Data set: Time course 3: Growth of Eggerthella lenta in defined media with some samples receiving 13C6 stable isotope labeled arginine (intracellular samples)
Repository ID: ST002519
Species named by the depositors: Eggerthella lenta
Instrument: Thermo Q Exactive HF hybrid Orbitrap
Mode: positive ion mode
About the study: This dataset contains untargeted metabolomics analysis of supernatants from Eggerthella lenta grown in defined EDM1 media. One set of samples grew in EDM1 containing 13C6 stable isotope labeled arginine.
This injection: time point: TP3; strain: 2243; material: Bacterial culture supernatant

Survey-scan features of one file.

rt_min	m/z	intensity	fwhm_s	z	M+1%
8.77	120.084	9.1e4	4	-	-
8.77	238.160	7.5e4	4	-	-
8.77	136.122	7.1e4	3	-	-
8.77	214.211	5.2e4	7	-	-
8.77	214.050	5.1e4	29	-	-
8.77	76.095	4.9e4	4	-	-
8.77	163.090	6.5e5	4	-	-
8.77	182.815	3.2e5	3	-	-
8.77	181.435	2.9e5	3	-	-
8.77	214.064	1.2e5	7	-	-
8.77	102.093	1.2e5	5	-	-
8.77	134.111	1.1e5	3	-	-
8.77	165.694	1.0e5	4	-	-
8.77	185.114	8.9e4	4	-	-
8.77	76.031	6.2e4	3	-	-
8.78	166.094	6.4e5	4	-	-
8.78	135.114	6.3e5	4	-	-
8.78	361.233	4.7e5	5	-	-
8.78	147.086	3.9e5	4	-	-
8.78	90.074	2.6e5	4	-	-
8.78	114.074	1.7e5	4	-	-
8.78	90.808	1.4e5	4	-	-
8.78	365.244	1.3e5	5	-	-
8.78	90.810	1.0e5	4	-	-
8.78	164.502	9.4e4	4	-	-
8.78	101.061	8.9e4	3	-	-
8.78	136.099	8.8e4	4	-	-
8.78	196.119	5.9e4	11	-	-
8.78	90.558	5.2e4	3	-	-
8.78	584.358	4.4e4	21	-	-
8.79	214.112	2.7e5	6	-	-
8.79	364.235	2.3e5	5	-	-
8.79	103.077	9.8e4	4	-	-
8.79	214.131	6.9e4	19	-	-
8.80	198.177	2.2e5	9	-	-
8.80	88.076	2.1e5	14	-	-
8.80	214.067	2.0e5	7	-	-
8.80	214.972	1.5e5	12	-	-
8.80	214.124	8.8e4	8	-	-
8.80	214.054	6.7e4	3	-	-
8.80	116.090	5.6e4	11	-	-
8.81	95.049	2.8e5	29	-	-
8.81	214.060	1.8e5	5	-	-
8.81	214.116	1.5e5	23	-	-
8.81	182.098	9.8e4	5	-	-
8.81	210.135	7.5e4	3	-	-
8.81	89.090	7.2e4	4	-	-
8.81	128.107	5.7e4	37	-	-
8.82	211.186	1.2e5	2	-	-
8.82	239.126	1.1e5	3	-	-
8.82	380.205	9.5e4	5	-	-
8.83	77.039	7.3e5	3	-	-
8.83	214.031	3.6e5	12	-	-
8.83	379.201	2.1e5	6	-	-
8.83	219.076	2.0e5	6	-	-
8.83	215.104	1.2e5	6	-	-
8.83	131.129	1.1e5	2	-	-
8.83	253.174	9.5e4	4	-	-
8.83	205.102	9.4e4	6	-	-
8.83	231.130	6.7e4	8	-	-
8.83	200.074	6.3e4	36	-	-
8.83	219.048	5.8e4	22	-	-
8.83	159.027	5.1e4	13	-	-
8.83	129.102	4.9e4	21	-	-
8.84	384.218	5.5e5	6	-	-
8.84	198.085	4.3e5	7	-	-
8.84	175.119	2.1e5	9	-	-
8.84	199.089	2.1e5	6	-	-
8.84	208.156	1.8e5	4	-	-
8.84	417.159	1.7e5	7	-	-
8.84	136.146	1.6e5	3	-	-
8.84	222.078	8.1e4	6	-	-
8.84	383.215	7.9e4	4	-	-
8.84	206.109	5.9e4	5	-	-
8.84	619.252	4.9e4	5	-	-
8.85	407.203	9.1e4	5	-	-
8.85	197.167	6.7e4	5	-	-
8.85	281.041	5.8e4	8	-	-
8.86	196.180	2.0e5	6	-	-
8.86	277.069	1.5e5	9	-	-
8.86	202.099	5.9e4	5	-	-
8.86	439.140	5.6e4	6	-	-
8.87	214.977	9.1e4	12	-	-
8.87	255.194	4.9e4	2	-	-
8.87	209.092	4.6e4	16	-	-
8.88	546.222	3.3e5	4	1	16
8.88	122.081	1.2e5	19	-	-
8.88	524.240	6.7e4	5	-	-
8.88	545.219	5.3e4	4	-	-
8.88	388.182	4.6e4	3	-	-
8.89	90.055	5.7e5	16	-	-
8.89	214.150	2.6e5	4	-	-
8.89	343.124	1.8e5	4	-	-
8.89	381.080	1.5e5	3	-	-
8.89	360.150	1.4e5	4	-	-
8.89	77.037	8.6e4	14	-	-
8.89	197.168	8.6e4	7	-	-
8.89	325.114	8.2e4	4	-	-
8.89	163.060	5.4e4	4	-	-
8.89	250.178	5.0e4	18	-	-
